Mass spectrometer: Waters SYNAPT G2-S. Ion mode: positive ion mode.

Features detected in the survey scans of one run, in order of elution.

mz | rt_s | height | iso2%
69.035 | 588 | 1.9e2 | -
189.058 | 588 | 2.0e2 | -
361.180 | 588 | 2.0e2 | -
125.107 | 588 | 1.9e2 | -
111.092 | 589 | 2.9e2 | -
359.166 | 589 | 2.1e2 | -
140.004 | 589 | 2.4e2 | -
194.119 | 590 | 2.5e2 | -
187.126 | 590 | 1.9e2 | -
279.093 | 592 | 2.3e2 | -
125.108 | 592 | 2.0e2 | -
176.127 | 592 | 1.9e2 | -
140.002 | 593 | 4.1e2 | -
361.179 | 593 | 1.9e2 | -
463.244 | 593 | 2.5e2 | -
274.177 | 594 | 2.4e2 | -
444.249 | 594 | 1.9e2 | -
492.277 | 595 | 3.2e2 | -
124.040 | 595 | 1.9e2 | -
244.643 | 595 | 3.2e2 | -
558.319 | 595 | 2.1e2 | -
229.052 | 595 | 3.2e2 | -
111.092 | 595 | 3.6e2 | -
447.267 | 595 | 2.7e2 | -
268.181 | 595 | 2.6e2 | -
268.103 | 595 | 1.9e2 | -
158.012 | 596 | 2.5e2 | -
136.062 | 596 | 1.9e2 | -
176.127 | 597 | 2.7e2 | -
446.270 | 597 | 3.4e2 | -
448.257 | 597 | 2.3e2 | -
331.713 | 597 | 2.5e2 | -
230.051 | 597 | 2.2e2 | -
477.260 | 597 | 2.2e2 | -
121.098 | 598 | 1.9e2 | -
274.178 | 599 | 2.6e2 | -
421.237 | 599 | 2.0e2 | -
171.113 | 600 | 3.3e2 | -
308.706 | 600 | 2.8e2 | -
634.313 | 600 | 2.6e2 | -
147.011 | 601 | 4.1e2 | -
158.013 | 601 | 2.2e2 | -
331.715 | 601 | 2.4e2 | -
176.126 | 601 | 1.9e2 | -
331.213 | 601 | 3.8e2 | -
514.292 | 601 | 2.0e2 | -
158.015 | 602 | 2.0e2 | -
448.250 | 603 | 3.4e2 | -
150.112 | 603 | 2.7e2 | -
345.281 | 603 | 3.6e2 | -
125.108 | 603 | 2.4e2 | -
274.181 | 603 | 2.1e2 | -
171.149 | 605 | 4.4e2 | -
448.264 | 605 | 3.0e2 | -
158.998 | 605 | 3.6e2 | -
176.127 | 605 | 2.4e2 | -
333.148 | 605 | 2.0e2 | -
244.643 | 605 | 2.1e2 | -
111.092 | 605 | 3.0e2 | -
194.118 | 606 | 3.1e2 | -
634.317 | 606 | 2.4e2 | -
189.057 | 606 | 2.1e2 | -
170.129 | 607 | 2.3e2 | -
244.643 | 607 | 2.4e2 | -
491.268 | 608 | 2.6e2 | -
171.114 | 608 | 3.6e2 | -
291.142 | 608 | 2.8e2 | -
331.212 | 609 | 3.3e2 | -
421.238 | 609 | 2.4e2 | -
492.279 | 609 | 2.6e2 | -
333.147 | 609 | 2.1e2 | -
446.273 | 609 | 2.4e2 | -
194.118 | 609 | 2.3e2 | -
513.305 | 609 | 2.1e2 | -
447.271 | 610 | 2.2e2 | -
205.665 | 610 | 3.2e2 | -
448.248 | 610 | 2.4e2 | -
158.012 | 610 | 2.5e2 | -
171.112 | 611 | 3.1e2 | -
150.112 | 611 | 2.2e2 | -
279.092 | 611 | 2.5e2 | -
634.317 | 611 | 2.0e2 | -
477.259 | 612 | 2.5e2 | -
331.213 | 612 | 3.6e2 | -
492.282 | 612 | 2.5e2 | -
175.627 | 612 | 4.2e2 | -
189.059 | 612 | 2.7e2 | -
448.255 | 613 | 3.1e2 | -
256.966 | 613 | 2.4e2 | -
292.138 | 613 | 2.2e2 | -
194.116 | 613 | 2.0e2 | -
104.071 | 613 | 1.9e2 | -
199.180 | 614 | 2.1e2 | -
244.643 | 614 | 2.4e2 | -
175.624 | 614 | 3.6e2 | -
345.281 | 614 | 3.5e2 | -
170.129 | 614 | 4.4e2 | -
194.119 | 614 | 2.0e2 | -
274.179 | 615 | 4.0e2 | -
147.011 | 615 | 4.5e2 | -
